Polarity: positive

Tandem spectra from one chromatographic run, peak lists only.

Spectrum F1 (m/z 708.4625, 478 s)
89.0604 32; 117.0951 7; 133.0868 28; 144.0775 9; 175.1343 7; 177.1118 30; 188.1041 11; 221.1365 7; 232.1278 7; 254.1418 9; 265.1610 6; 298.1671 9; 314.2455 6; 341.3397 7; 377.2213 6; 380.7818 7; 421.2436 6; 675.4629 26; 675.9611 22; 676.4626 12; 697.4724 20; 697.9702 17; 698.4769 9; 704.5005 11; 705.4971 21; 705.9867 115; 706.4874 95; 708.4630 999

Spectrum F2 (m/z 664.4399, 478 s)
89.0601 37; 102.0671 5; 124.0825 5; 133.0855 48; 144.0772 8; 155.0990 10; 177.1124 35; 188.1030 5; 199.1267 10; 221.1393 21; 243.1523 11; 265.1640 9; 653.4449 26; 653.9484 21; 654.4505 8; 660.4720 6; 661.4756 14; 661.9600 97; 662.4603 76; 664.4367 999

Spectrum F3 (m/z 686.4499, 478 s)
89.0596 26; 133.0858 24; 134.0891 5; 144.0770 5; 166.0905 12; 177.1116 30; 188.1031 6; 221.1375 15; 232.1297 13; 254.1434 8; 276.1569 7; 358.2708 8; 380.2873 6; 653.4474 18; 653.9487 13; 654.4448 8; 675.4571 19; 675.9602 18; 676.4611 12; 683.9728 141; 684.4706 107; 686.4496 999

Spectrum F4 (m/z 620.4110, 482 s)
89.0599 20; 133.0847 20; 177.1129 19; 221.1368 11; 227.9258 9; 229.9214 11; 232.1280 9; 245.9371 11; 254.1413 9; 269.9354 10; 276.1552 10; 289.9428 10; 331.9525 11; 393.9689 11; 413.9795 9; 455.9881 10; 475.9941 13; 477.9910 17; 540.0056 40; 558.0165 18; 587.4074 13; 587.9092 9; 609.4185 22; 609.9243 21; 610.4244 9; 617.9318 61; 618.4364 59; 620.4114 999

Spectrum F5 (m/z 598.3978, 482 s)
89.0601 23; 133.0858 23; 166.0916 6; 177.1121 18; 188.1031 12; 199.1267 6; 210.1161 10; 221.1407 7; 232.1297 12; 254.1416 10; 461.2662 9; 565.3937 8; 587.4069 34; 587.9091 26; 588.4092 7; 595.9209 64; 596.4225 49; 598.3978 999

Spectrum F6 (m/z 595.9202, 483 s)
89.0603 382; 133.0858 442; 155.0994 64; 166.0894 106; 177.1119 321; 188.1059 99; 210.1190 112; 221.1393 75; 232.1271 75; 254.1437 97; 276.1602 100; 311.2966 63; 320.1763 59; 336.2549 60; 341.3395 60; 358.2672 55; 380.2876 60; 419.2289 62; 439.2505 60; 461.2656 202; 461.7690 55; 565.3953 127; 565.8954 133; 587.4067 554; 587.9080 444; 588.4101 151; 593.4398 64; 595.9203 999

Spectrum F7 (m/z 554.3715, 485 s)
89.0596 19; 133.0852 23; 144.0785 6; 155.1000 6; 166.0898 8; 177.1118 19; 188.1042 10; 210.1170 14; 232.1300 12; 254.1425 9; 276.1552 7; 417.2414 16; 417.7429 9; 543.3793 31; 543.8826 26; 544.3856 9; 551.8940 26; 552.3949 24; 554.3718 999

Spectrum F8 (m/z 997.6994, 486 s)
993.7460 28; 994.7498 10; 997.6994 999

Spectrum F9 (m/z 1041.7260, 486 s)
1037.6964 8; 1037.7620 21; 1038.7708 13; 1041.7253 999

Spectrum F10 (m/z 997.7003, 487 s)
133.0847 6; 993.7441 25; 994.7533 8; 997.7005 999

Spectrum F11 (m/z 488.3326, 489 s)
89.0600 19; 133.0855 21; 144.0774 8; 166.0913 9; 177.1133 16; 188.1020 11; 210.1177 10; 221.1378 7; 254.1445 6; 351.1988 17; 477.3419 18; 477.8388 5; 488.3326 999

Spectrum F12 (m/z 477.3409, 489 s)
85.1015 312; 89.0578 986; 111.1136 111; 113.1336 264; 127.1497 277; 133.0839 719; 143.1105 175; 144.0784 792; 166.0930 891; 169.1915 153; 177.1136 665; 188.1039 999; 210.1163 633; 232.1321 573; 254.1409 325; 283.2657 118; 326.3037 280; 340.2082 223; 340.7122 143; 351.1997 862; 351.7048 242; 377.2170 258; 421.2446 159; 437.2439 220; 441.3267 134; 465.2721 146

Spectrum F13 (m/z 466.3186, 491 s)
89.0615 28; 103.0845 11; 133.0831 10; 142.9904 7; 155.0999 12; 163.1461 12; 173.1357 7; 179.1523 11; 180.1372 20; 197.1648 11; 210.1113 16; 211.1815 8; 212.1613 9; 212.2024 8; 217.1202 8; 221.0812 7; 221.1309 29; 254.1476 19; 310.3110 61; 311.3192 13; 314.2518 8; 341.3451 7; 462.0167 7; 463.3177 14; 463.3568 9; 463.4261 31; 464.4484 15; 466.3197 999

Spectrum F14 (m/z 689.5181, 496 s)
687.5063 5; 689.5184 999

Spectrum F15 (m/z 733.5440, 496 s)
731.4667 18; 733.5436 999

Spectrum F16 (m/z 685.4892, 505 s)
115.0783 19; 200.1710 23; 223.0608 23; 227.1300 21; 266.9994 46; 281.0195 21; 281.0496 57; 297.0695 21; 341.0190 33; 349.1797 20; 355.0665 60; 359.0295 42; 360.0391 21; 371.0954 76; 372.1042 20; 374.1032 25; 409.2554 20; 429.0904 89; 431.0826 25; 445.1235 31; 446.1270 25; 514.3559 21; 593.3630 21; 666.4874 21; 682.5223 36; 683.4869 110; 683.9838 37; 685.4854 999

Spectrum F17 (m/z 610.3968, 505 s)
81.0314 79; 103.0744 64; 106.0522 62; 117.0924 178; 121.0608 64; 122.1044 62; 189.1095 68; 205.1878 71; 227.1980 165; 231.2017 86; 235.1654 66; 276.1494 86; 282.2878 64; 308.2942 79; 322.1978 77; 351.2690 64; 359.2106 113; 368.3328 116; 371.2652 62; 405.3537 68; 533.8231 64; 607.3795 62; 607.4310 242; 607.6021 231; 607.9152 92; 608.4047 160; 608.5073 77; 610.3960 999

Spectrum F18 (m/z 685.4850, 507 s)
99.0410 61; 167.0584 45; 207.1005 33; 221.1582 37; 233.0751 46; 237.1575 45; 248.9959 35; 301.1351 41; 302.2389 38; 317.1771 59; 317.2094 36; 325.3025 35; 349.1822 39; 355.0710 55; 387.2274 45; 403.2425 41; 423.2827 43; 431.9014 43; 457.2977 39; 655.9547 38; 665.6110 38; 682.4391 47; 682.4747 102; 682.5494 35; 682.5902 64; 682.6398 38; 683.5107 207; 685.4890 999

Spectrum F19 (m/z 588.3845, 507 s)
109.0986 86; 117.0912 123; 133.0898 65; 173.1567 76; 174.1434 112; 203.0723 59; 210.9181 63; 214.1380 63; 228.2055 155; 233.1740 74; 249.9316 69; 257.2067 63; 267.1196 90; 281.2955 65; 282.2747 88; 294.1932 165; 378.2995 67; 391.2794 72; 397.3480 96; 427.3519 137; 475.9971 100; 558.0226 304; 558.9999 76; 569.3986 67; 585.3239 82; 585.4130 202; 586.0579 251; 588.3866 999

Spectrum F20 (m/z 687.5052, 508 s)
81.0689 42; 131.0823 58; 133.0631 37; 137.1057 39; 161.1141 39; 190.9084 38; 197.1137 37; 217.0967 44; 223.0679 56; 267.1175 62; 267.1523 38; 285.0105 39; 293.2652 44; 301.2080 46; 346.2101 44; 355.0519 38; 355.0864 71; 365.2356 44; 486.2875 38; 505.3015 38; 670.5237 50; 672.4849 38; 684.5132 188; 684.5641 45; 684.7858 49; 684.9639 99; 685.4910 883; 687.4982 999

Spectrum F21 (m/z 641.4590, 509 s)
89.0621 13; 130.1005 13; 133.0792 9; 163.1075 8; 166.1303 11; 176.7928 11; 199.1223 9; 241.1036 9; 280.2623 9; 306.2218 11; 312.2322 8; 339.2563 11; 411.3581 10; 441.3463 9; 467.3627 12; 607.4768 9; 621.4922 9; 621.5379 14; 623.5051 9; 624.4965 13; 633.3959 10; 638.4014 15; 638.4485 39; 638.5004 22; 639.0836 9; 639.4531 58; 639.7168 9; 641.4591 999

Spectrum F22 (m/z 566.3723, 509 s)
89.0581 32; 97.0328 34; 121.1024 46; 137.1373 44; 185.0898 33; 202.1186 37; 218.1488 36; 228.2037 47; 235.1359 42; 279.1982 39; 281.1899 34; 310.3065 42; 327.2202 39; 364.2874 35; 380.7850 36; 395.1829 44; 423.3669 33; 424.3913 41; 441.3283 39; 465.4018 32; 562.6879 38; 563.3601 82; 563.4150 56; 563.5738 59; 564.3661 65; 564.4478 47; 564.5652 42; 566.3743 999

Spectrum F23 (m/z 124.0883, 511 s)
83.0587 25; 84.0714 22; 101.9474 44; 115.9640 42; 124.0867 999

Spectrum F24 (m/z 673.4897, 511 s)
87.0424 62; 165.0521 52; 205.1527 58; 217.1669 52; 227.1255 55; 235.7919 48; 317.1683 90; 341.3018 49; 361.3564 60; 369.2326 64; 373.2575 195; 387.2440 67; 411.3730 57; 417.2202 112; 418.2233 68; 483.2963 51; 483.4087 58; 511.4006 57; 538.3519 62; 549.3494 64; 565.3491 70; 652.4117 64; 670.4420 96; 670.5029 118; 671.4440 151; 671.4955 251; 671.9410 61; 673.4830 999

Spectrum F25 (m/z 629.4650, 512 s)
109.1080 262; 130.1008 398; 133.0987 339; 145.1040 296; 173.0762 271; 175.1475 245; 311.2846 237; 329.2359 271; 333.0532 237; 344.2276 271; 368.3276 999; 371.2313 296; 408.3733 355; 439.8263 237; 464.3149 288; 466.3011 237; 501.3428 288; 525.3616 296; 573.3840 296; 580.5475 237; 613.5325 237; 625.9253 474; 626.4764 948; 626.9335 779; 627.2978 406; 627.3444 601; 627.3786 389; 627.4598 982

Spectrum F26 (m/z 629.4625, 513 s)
83.0489 47; 177.0967 48; 177.1317 48; 187.1462 58; 199.1343 52; 209.0735 60; 211.0946 64; 232.1320 77; 266.1596 53; 272.8423 55; 283.2864 58; 311.3165 55; 312.2978 58; 337.2730 45; 355.2616 63; 368.3285 97; 390.2391 47; 439.3367 55; 501.3622 48; 513.2167 48; 564.7844 79; 626.4240 93; 626.4743 227; 627.2916 71; 627.3552 74; 627.4115 52; 627.4765 224; 629.4578 999

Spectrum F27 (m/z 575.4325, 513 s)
101.0650 58; 117.0935 187; 171.1400 83; 199.1703 75; 217.0878 56; 245.2223 60; 271.1335 62; 280.2671 79; 281.2941 137; 282.2779 77; 284.2928 56; 291.1926 93; 295.2752 64; 307.3505 81; 317.1722 711; 318.1700 197; 319.1891 458; 357.2605 62; 395.3750 79; 473.3277 70; 496.8304 62; 568.3279 60; 572.0308 68; 572.4102 91; 572.4546 296; 573.4123 908; 573.4946 110; 575.4257 999

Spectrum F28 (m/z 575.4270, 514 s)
113.0598 37; 237.1679 33; 241.1544 33; 255.2331 35; 281.2969 51; 282.2812 32; 283.2946 49; 317.1725 999; 318.1781 245; 319.1498 43; 319.1866 466; 320.1855 64; 349.2603 31; 378.3698 34; 559.4638 35; 572.0184 48; 572.4440 136; 573.4150 690; 575.4313 555

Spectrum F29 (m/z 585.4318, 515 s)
81.0317 34; 108.0862 38; 121.1026 41; 123.0783 36; 124.0800 51; 132.0770 37; 175.1314 57; 176.1415 38; 201.1642 37; 207.1800 38; 212.1433 37; 217.1600 37; 217.1781 37; 230.0443 38; 253.1835 37; 295.2091 39; 305.1658 53; 305.2959 35; 413.9709 41; 558.0081 154; 582.4043 74; 582.4444 64; 582.5775 43; 582.9057 66; 583.3186 48; 583.4105 114; 583.4467 99; 585.4379 999

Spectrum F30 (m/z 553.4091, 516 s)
95.0869 35; 268.2357 32; 282.2800 39; 397.3517 54; 423.3510 32; 506.4722 48; 507.4753 48; 550.4971 45; 550.6299 999; 551.2706 34; 551.4252 39; 551.6326 483; 553.4076 748
